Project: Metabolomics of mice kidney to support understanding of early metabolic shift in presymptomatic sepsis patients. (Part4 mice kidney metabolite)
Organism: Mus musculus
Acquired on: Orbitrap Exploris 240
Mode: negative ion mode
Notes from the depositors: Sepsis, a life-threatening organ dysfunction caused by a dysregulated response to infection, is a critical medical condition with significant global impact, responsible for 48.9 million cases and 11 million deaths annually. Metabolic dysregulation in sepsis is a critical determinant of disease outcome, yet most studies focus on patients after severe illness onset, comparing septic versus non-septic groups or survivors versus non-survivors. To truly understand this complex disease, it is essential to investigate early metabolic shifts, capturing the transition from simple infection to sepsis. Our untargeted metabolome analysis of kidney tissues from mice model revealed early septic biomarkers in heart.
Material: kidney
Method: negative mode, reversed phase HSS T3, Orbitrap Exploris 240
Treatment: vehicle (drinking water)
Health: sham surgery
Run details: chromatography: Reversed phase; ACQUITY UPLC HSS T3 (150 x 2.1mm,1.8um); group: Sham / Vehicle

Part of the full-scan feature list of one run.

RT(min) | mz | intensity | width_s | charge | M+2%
13.05 | 517.241 | 4.7e4 | 5 | - | -
13.05 | 452.139 | 4.3e4 | 5 | - | -
13.05 | 549.143 | 4.2e4 | 5 | - | -
13.05 | 494.106 | 4.0e4 | 5 | - | -
13.08 | 201.957 | 4.0e4 | 20 | - | -
13.09 | 219.951 | 1.3e5 | 40 | - | -
13.13 | 489.826 | 4.0e4 | 35 | - | -
13.14 | 471.837 | 4.6e4 | 60 | - | -
13.18 | 313.837 | 4.1e4 | 12 | - | -
13.19 | 297.827 | 4.2e4 | 68 | - | -
13.20 | 478.777 | 4.2e4 | 5 | - | -
13.21 | 288.936 | 5.0e4 | 34 | - | -
13.22 | 115.921 | 2.9e5 | 12 | - | -
13.23 | 100.926 | 4.3e4 | 12 | - | -
13.25 | 187.861 | 4.7e4 | 21 | - | -
13.26 | 330.899 | 4.1e4 | 35 | - | -
13.28 | 180.879 | 5.1e4 | 81 | - | -
13.29 | 292.883 | 4.1e4 | 72 | - | -
13.29 | 195.874 | 3.8e4 | 36 | - | -
13.31 | 121.923 | 3.8e4 | 19 | - | -
13.32 | 232.840 | 3.9e4 | 22 | - | -
13.33 | 297.925 | 4.5e4 | 20 | - | -
13.36 | 175.962 | 6.7e4 | 31 | - | -
13.36 | 294.880 | 3.9e4 | 7 | - | -
13.37 | 251.915 | 4.2e4 | 28 | - | -
13.37 | 478.777 | 4.2e4 | 17 | - | -
13.38 | 462.878 | 8.2e4 | 8 | - | -
13.38 | 143.932 | 4.9e4 | 31 | - | -
13.40 | 223.902 | 1.4e5 | 24 | - | -
13.40 | 128.871 | 4.3e4 | 13 | - | -
13.40 | 257.919 | 3.9e4 | 22 | - | -
13.41 | 747.691 | 4.7e4 | 41 | - | -
13.42 | 322.888 | 4.4e4 | 4 | - | -
13.42 | 414.851 | 4.1e4 | 118 | - | -
13.42 | 624.754 | 3.8e4 | 71 | - | -
13.44 | 115.921 | 3.1e5 | 9 | - | -
13.44 | 198.864 | 5.0e4 | 30 | - | -
13.44 | 313.837 | 4.3e4 | 6 | - | -
13.44 | 298.857 | 3.9e4 | 17 | - | -
13.51 | 518.832 | 4.1e4 | 7 | - | -
13.52 | 175.962 | 5.5e4 | 9 | - | -
13.56 | 159.947 | 4.4e4 | 175 | - | -
13.56 | 130.984 | 3.8e4 | 35 | - | -
13.57 | 322.888 | 4.5e4 | 22 | - | -
13.60 | 115.921 | 2.9e5 | 9 | - | -
13.60 | 117.929 | 4.2e4 | 13 | - | -
13.61 | 190.888 | 5.1e4 | 59 | - | -
13.61 | 550.799 | 4.9e4 | 186 | - | -
13.61 | 292.869 | 4.0e4 | 13 | - | -
13.61 | 489.826 | 4.0e4 | 7 | - | -
13.61 | 189.858 | 3.9e4 | 6 | - | -
13.62 | 393.894 | 4.3e4 | 52 | - | -
13.62 | 686.751 | 4.3e4 | 40 | - | -
13.62 | 251.938 | 3.9e4 | 26 | - | -
13.64 | 372.901 | 4.8e4 | 80 | - | -
13.64 | 688.752 | 4.5e4 | 29 | - | -
13.65 | 312.851 | 3.9e4 | 7 | - | -
13.66 | 223.901 | 1.2e5 | 18 | - | -
13.70 | 660.710 | 5.2e4 | 64 | - | -
13.71 | 478.777 | 3.9e4 | 11 | - | -
13.72 | 673.742 | 5.6e4 | 21 | - | -
13.73 | 297.925 | 4.4e4 | 13 | - | -
13.73 | 610.809 | 4.0e4 | 15 | - | -
13.77 | 115.921 | 3.1e5 | 12 | - | -
13.81 | 219.951 | 1.1e5 | 14 | - | -
13.81 | 489.826 | 4.2e4 | 43 | - | -
13.82 | 393.894 | 4.4e4 | 22 | - | -
13.82 | 251.914 | 3.9e4 | 38 | - | -
13.82 | 244.884 | 3.9e4 | 40 | - | -
13.84 | 266.896 | 4.3e4 | 13 | - | -
13.85 | 657.750 | 4.4e4 | 24 | - | -
13.87 | 199.899 | 5.3e4 | 89 | - | -
13.89 | 216.870 | 4.0e4 | 56 | - | -
13.90 | 223.902 | 1.1e5 | 11 | - | -
13.91 | 573.789 | 5.0e4 | 101 | - | -
13.91 | 605.757 | 4.1e4 | 10 | - | -
13.94 | 313.837 | 4.1e4 | 16 | - | -
13.94 | 306.924 | 4.1e4 | 16 | - | -
13.95 | 262.858 | 4.0e4 | 6 | - | -
13.96 | 319.889 | 3.9e4 | 14 | - | -
13.98 | 604.792 | 5.1e4 | 88 | - | -
13.98 | 191.946 | 3.9e4 | 15 | - | -
13.99 | 223.951 | 4.0e4 | 91 | - | -
14.00 | 159.947 | 4.8e4 | 13 | - | -
14.01 | 342.825 | 4.2e4 | 46 | - | -
14.01 | 186.934 | 3.8e4 | 9 | - | -
14.04 | 223.901 | 1.1e5 | 7 | - | -
14.05 | 292.869 | 3.8e4 | 7 | - | -
14.08 | 464.163 | 4.0e4 | 7 | - | -
14.09 | 162.934 | 4.4e4 | 55 | - | -
14.10 | 306.924 | 4.7e4 | 7 | - | -
14.10 | 83.952 | 4.4e4 | 3 | - | -
14.11 | 100.938 | 4.1e4 | 15 | - | -
14.13 | 484.834 | 5.3e4 | 57 | - | -
14.13 | 193.840 | 4.2e4 | 26 | - | -
14.23 | 219.951 | 1.2e5 | 34 | - | -
14.26 | 223.902 | 1.3e5 | 30 | - | -
14.26 | 147.935 | 4.1e4 | 26 | - | -
14.27 | 186.853 | 4.6e4 | 51 | - | -
14.28 | 201.957 | 6.2e4 | 6 | - | -
14.28 | 197.808 | 5.0e4 | 61 | - | -
14.28 | 298.857 | 4.5e4 | 11 | - | -
14.28 | 202.857 | 4.3e4 | 5 | - | -
14.28 | 202.867 | 4.0e4 | 8 | - | -
14.28 | 210.916 | 3.8e4 | 8 | - | -
14.29 | 158.901 | 4.7e4 | 44 | - | -
14.31 | 136.984 | 3.9e4 | 11 | - | -
14.31 | 305.870 | 3.9e4 | 120 | - | -
14.32 | 525.771 | 4.4e4 | 5 | - | -
14.33 | 657.749 | 4.0e4 | 6 | - | -
14.34 | 164.836 | 4.5e4 | 10 | - | -
14.34 | 398.887 | 4.2e4 | 70 | - | -
14.38 | 182.902 | 4.0e4 | 28 | - | -
14.39 | 160.893 | 4.3e4 | 5 | - | -
14.39 | 301.815 | 4.3e4 | 22 | - | -
14.39 | 557.871 | 3.9e4 | 13 | - | -
14.41 | 414.196 | 7.2e4 | 13 | - | -
14.41 | 210.916 | 4.2e4 | 24 | - | -
14.41 | 248.922 | 3.9e4 | 22 | - | -
14.42 | 473.191 | 6.6e4 | 14 | - | -
14.43 | 480.180 | 5.9e4 | 14 | - | -
14.43 | 471.837 | 4.0e4 | 20 | - | -
14.43 | 538.186 | 4.0e4 | 6 | - | -
14.44 | 487.170 | 6.2e4 | 15 | - | -
14.44 | 380.922 | 4.2e4 | 66 | - | -
14.45 | 470.198 | 1.0e5 | 7 | - | -
14.45 | 498.138 | 6.0e4 | 13 | - | -
14.45 | 440.155 | 5.7e4 | 13 | - | -
14.46 | 538.802 | 3.9e4 | 5 | - | -
14.47 | 383.189 | 3.3e5 | 10 | 1 | -
14.47 | 474.192 | 3.1e5 | 13 | - | -
14.47 | 464.164 | 2.2e5 | 14 | 1 | 35
14.47 | 460.213 | 2.0e5 | 12 | 1 | -
14.47 | 454.135 | 1.5e5 | 14 | 1 | 60
14.47 | 450.184 | 1.4e5 | 13 | 1 | 33
14.47 | 444.106 | 9.2e4 | 14 | - | -
14.47 | 410.198 | 8.1e4 | 13 | - | -
14.47 | 712.458 | 7.4e4 | 9 | - | -
14.47 | 297.925 | 4.1e4 | 22 | - | -
14.47 | 265.148 | 4.1e4 | 37 | - | -
14.47 | 478.778 | 4.1e4 | 4 | - | -
14.47 | 311.843 | 3.8e4 | 32 | - | -
14.48 | 402.163 | 2.4e5 | 12 | 1 | 31
14.48 | 446.103 | 8.0e4 | 13 | - | -
14.48 | 428.187 | 7.2e4 | 10 | - | -
14.50 | 304.909 | 7.1e4 | 15 | - | -
14.50 | 445.239 | 4.1e4 | 10 | - | -
14.50 | 237.824 | 4.0e4 | 39 | - | -
14.50 | 100.938 | 3.9e4 | 15 | - | -
14.51 | 475.195 | 7.4e4 | 16 | - | -
14.52 | 472.197 | 3.8e4 | 7 | - | -
14.53 | 357.922 | 4.6e4 | 38 | - | -
14.53 | 210.884 | 4.4e4 | 45 | - | -
14.54 | 172.909 | 4.0e4 | 72 | - | -
14.54 | 633.166 | 3.9e4 | 9 | - | -
14.54 | 184.890 | 3.9e4 | 6 | - | -
14.56 | 262.858 | 4.6e4 | 32 | - | -
14.61 | 195.874 | 4.1e4 | 37 | - | -
14.63 | 223.901 | 1.1e5 | 7 | - | -
14.63 | 203.074 | 4.0e4 | 14 | - | -
14.64 | 673.743 | 4.1e4 | 13 | - | -
14.66 | 219.951 | 1.1e5 | 18 | - | -
14.68 | 223.901 | 1.3e5 | 5 | - | -
14.74 | 624.755 | 4.0e4 | 17 | - | -
14.75 | 309.857 | 4.3e4 | 39 | - | -
14.76 | 115.921 | 3.2e5 | 7 | - | -
14.80 | 230.905 | 4.1e4 | 5 | - | -
14.86 | 219.952 | 1.1e5 | 4 | - | -
14.86 | 218.868 | 3.9e4 | 7 | - | -
14.89 | 598.854 | 4.2e4 | 53 | - | -
